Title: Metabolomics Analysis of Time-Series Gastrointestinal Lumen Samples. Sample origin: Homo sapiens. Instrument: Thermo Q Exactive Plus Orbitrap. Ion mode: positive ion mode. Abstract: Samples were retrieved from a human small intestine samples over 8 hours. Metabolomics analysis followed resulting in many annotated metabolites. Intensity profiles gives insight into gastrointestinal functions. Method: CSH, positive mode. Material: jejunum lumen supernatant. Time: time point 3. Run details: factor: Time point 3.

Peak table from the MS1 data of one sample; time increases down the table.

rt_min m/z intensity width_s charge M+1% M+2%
0.06 214.030 3.4e5 2 - - -
0.09 159.027 1.0e5 5 - - -
0.13 135.102 6.0e5 5 - - -
0.19 214.145 3.9e5 1 - - -
0.19 214.037 2.3e5 3 - - -
0.22 198.177 2.3e5 7 - - -
0.24 135.102 5.6e5 6 - - -
0.26 198.178 1.7e5 4 - - -
0.29 214.147 4.3e5 18 - - -
0.32 198.197 1.1e5 7 - - -
0.33 214.145 2.7e5 3 - - -
0.37 225.210 4.7e5 2 - - -
0.37 236.169 3.3e5 2 - - -
0.38 480.280 5.0e5 2 - - -
0.38 528.301 4.0e5 2 1 27 -
0.38 214.036 2.9e5 7 - - -
0.38 436.344 2.4e5 2 1 30 -
0.38 360.152 2.3e5 2 - - -
0.38 500.307 1.7e5 2 - - -
0.38 280.265 1.6e5 3 - - -
0.38 568.297 1.5e5 2 - - -
0.38 380.117 1.2e5 1 - - -
0.38 343.333 1.0e5 2 - - -
0.39 132.077 5.4e5 2 - - -
0.39 464.285 5.4e5 2 - - -
0.39 182.082 4.2e5 3 - - -
0.39 517.332 3.7e5 2 1 33 -
0.39 482.295 3.0e5 2 - - -
0.39 203.053 2.7e5 2 - - -
0.39 198.178 2.1e5 3 - - -
0.39 356.148 1.9e5 3 - - -
0.39 512.306 1.7e5 2 - - -
0.39 136.076 1.3e5 3 - - -
0.39 139.051 1.1e5 2 - - -
0.40 412.211 6.5e5 3 1 17 -
0.40 296.171 2.7e5 2 - - -
0.40 294.940 4.5e5 2 - - -
0.40 397.207 4.3e5 1 - - -
0.40 155.055 3.9e5 2 - - -
0.40 189.074 2.3e5 3 - - -
0.40 144.102 1.7e5 2 - - -
0.40 413.268 1.0e5 3 - - -
0.41 176.066 7.6e5 2 - - -
0.41 158.118 7.5e5 2 - - -
0.41 136.049 7.3e5 2 - - -
0.41 498.903 6.8e5 2 - - -
0.41 188.071 6.7e5 5 - - -
0.41 566.891 6.2e5 2 - - -
0.41 205.098 4.9e5 5 - - -
0.41 139.123 4.6e5 34 - - -
0.41 204.124 4.5e5 2 - - -
0.41 261.132 4.5e5 2 - - -
0.41 140.069 4.4e5 2 - - -
0.41 139.051 4.3e5 2 - - -
0.41 157.084 4.3e5 4 - - -
0.41 202.181 4.2e5 2 - - -
0.41 121.040 4.0e5 2 - - -
0.41 218.152 3.8e5 3 - - -
0.41 242.926 3.1e5 2 - - -
0.41 164.128 2.7e5 2 - - -
0.41 150.113 2.7e5 2 - - -
0.41 157.098 2.6e5 1 - - -
0.41 388.256 2.5e5 5 - - -
0.41 344.229 2.4e5 5 - - -
0.41 300.203 2.4e5 4 - - -
0.41 233.079 2.3e5 2 - - -
0.41 134.118 2.1e5 2 - - -
0.41 220.168 2.0e5 3 - - -
0.41 446.889 1.8e5 2 - - -
0.41 432.282 1.8e5 5 - - -
0.41 210.051 1.8e5 2 - - -
0.41 185.115 1.8e5 2 - - -
0.41 413.181 1.7e5 2 - - -
0.41 153.066 1.7e5 2 - - -
0.41 312.042 1.6e5 2 - - -
0.41 283.176 1.6e5 4 - - -
0.41 146.093 1.5e5 1 - - -
0.41 166.108 1.5e5 2 - - -
0.41 476.309 1.4e5 5 - - -
0.41 220.120 1.4e5 2 - - -
0.41 199.108 1.2e5 1 - - -
0.41 378.902 1.2e5 1 - - -
0.41 135.003 1.2e5 2 - - -
0.41 301.120 1.1e5 5 - - -
0.41 198.197 1.0e5 4 - - -
0.42 239.150 5.7e5 4 - - -
0.42 485.360 5.0e5 2 - - -
0.42 189.053 3.7e5 2 - - -
0.42 179.119 3.1e5 3 - - -
0.42 168.124 3.1e5 3 - - -
0.42 156.043 3.0e5 2 - - -
0.42 256.176 2.3e5 4 - - -
0.42 252.158 2.1e5 3 - - -
0.42 212.150 2.0e5 4 - - -
0.42 560.248 1.9e5 3 - - -
0.42 252.047 1.8e5 3 - - -
0.42 284.108 1.8e5 3 - - -
0.42 185.129 1.6e5 3 - - -
0.42 152.023 1.5e5 2 - - -
0.42 261.112 1.5e5 2 - - -
0.42 147.092 1.2e5 2 - - -
0.42 210.150 1.2e5 3 - - -
0.42 158.155 1.2e5 2 - - -
0.43 120.081 2.2e5 4 - - -
0.43 174.150 1.7e5 3 - - -
0.44 200.074 5.3e5 3 - - -
0.44 175.120 2.7e5 4 - - -
0.44 196.156 1.7e5 7 - - -
0.44 215.126 7.2e5 2 - - -
0.44 267.112 6.7e5 3 1 13 -
0.44 475.327 6.5e5 4 1 25 -
0.44 494.295 6.2e5 2 1 28 -
0.44 338.206 4.8e5 2 - - -
0.44 301.154 4.6e5 2 - - -
0.44 496.311 4.6e5 2 - - -
0.44 314.281 4.1e5 2 - - -
0.44 411.202 4.0e5 2 - - -
0.44 226.142 3.7e5 2 - - -
0.44 225.111 3.5e5 3 - - -
0.44 265.132 3.4e5 3 - - -
0.44 354.180 2.9e5 2 - - -
0.44 181.073 2.7e5 4 - - -
0.44 316.224 2.6e5 3 - - -
0.44 328.297 2.4e5 2 - - -
0.44 210.090 2.3e5 2 - - -
0.44 317.128 2.2e5 2 - - -
0.44 560.266 2.1e5 3 1 40 -
0.44 452.242 1.8e5 2 - - -
0.44 427.176 1.8e5 2 - - -
0.44 565.314 1.7e5 2 - - -
0.44 592.294 1.6e5 2 - - -
0.44 345.182 1.6e5 3 - - -
0.44 554.318 1.5e5 2 - - -
0.44 536.328 1.5e5 2 - - -
0.44 270.979 1.4e5 3 - - -
0.44 311.091 1.4e5 1 - - -
0.44 138.092 1.4e5 4 - - -
0.44 267.132 1.4e5 4 - - -
0.44 440.242 1.3e5 3 - - -
0.44 288.923 1.3e5 3 - - -
0.44 362.243 1.2e5 3 - - -
0.44 272.187 1.2e5 4 - - -
0.44 269.149 1.2e5 2 - - -
0.44 182.986 1.2e5 3 - - -
0.44 186.113 1.1e5 2 - - -
0.44 287.090 1.1e5 2 - - -
0.44 272.151 1.0e5 5 - - -
0.44 255.123 1.0e5 4 - - -
0.44 297.132 1.0e5 2 - - -
0.44 357.132 1.0e5 2 - - -
0.45 241.706 6.8e5 2 - - -
0.45 169.123 6.3e5 3 - - -
0.45 193.144 5.2e5 3 - - -
0.45 170.118 5.1e5 3 - - -
0.45 151.112 4.2e5 3 - - -
0.45 209.166 4.0e5 2 - - -
0.45 188.129 3.9e5 3 - - -
0.45 272.234 3.6e5 2 - - -
0.45 211.145 3.3e5 3 - - -
0.45 455.250 3.3e5 2 - - -
0.45 195.088 3.2e5 2 - - -
0.45 210.111 3.1e5 3 - - -
0.45 155.107 2.5e5 4 - - -
0.45 324.227 2.4e5 2 - - -
0.45 267.121 1.9e5 2 - - -
0.45 288.182 1.9e5 4 - - -
0.45 269.137 1.8e5 3 - - -
0.45 347.232 1.5e5 2 - - -
0.45 211.096 1.4e5 4 - - -
0.45 564.362 1.4e5 2 - - -
0.45 240.181 1.4e5 5 - - -
0.45 278.197 1.4e5 2 - - -
0.45 274.202 1.4e5 4 - - -
0.45 203.140 1.4e5 2 - - -
0.45 253.192 1.4e5 3 - - -
0.45 142.123 1.3e5 3 - - -
0.45 512.307 1.3e5 2 - - -
0.45 339.143 1.3e5 2 - - -
0.45 210.171 1.2e5 2 - - -
0.45 271.117 1.2e5 2 - - -
0.45 215.140 1.2e5 4 - - -
0.45 154.123 1.2e5 3 - - -
0.45 209.116 1.2e5 2 - - -
0.45 260.187 1.2e5 3 - - -
0.45 228.174 1.1e5 2 - - -
0.45 284.187 1.1e5 3 - - -
0.45 260.151 1.1e5 5 - - -
0.45 184.134 9.9e4 4 - - -
0.46 217.192 5.0e5 2 - - -
0.46 235.181 4.3e5 3 - - -
0.46 384.773 3.2e5 2 - - -
0.46 186.149 2.8e5 3 - - -
0.46 233.187 2.6e5 2 - - -
0.46 217.155 2.4e5 2 - - -
0.46 183.102 2.0e5 4 - - -
0.46 167.107 1.9e5 4 - - -
0.46 122.097 1.9e5 4 - - -
0.46 133.102 1.9e5 4 - - -
0.46 169.086 1.9e5 4 - - -
0.46 579.353 1.8e5 2 - - -
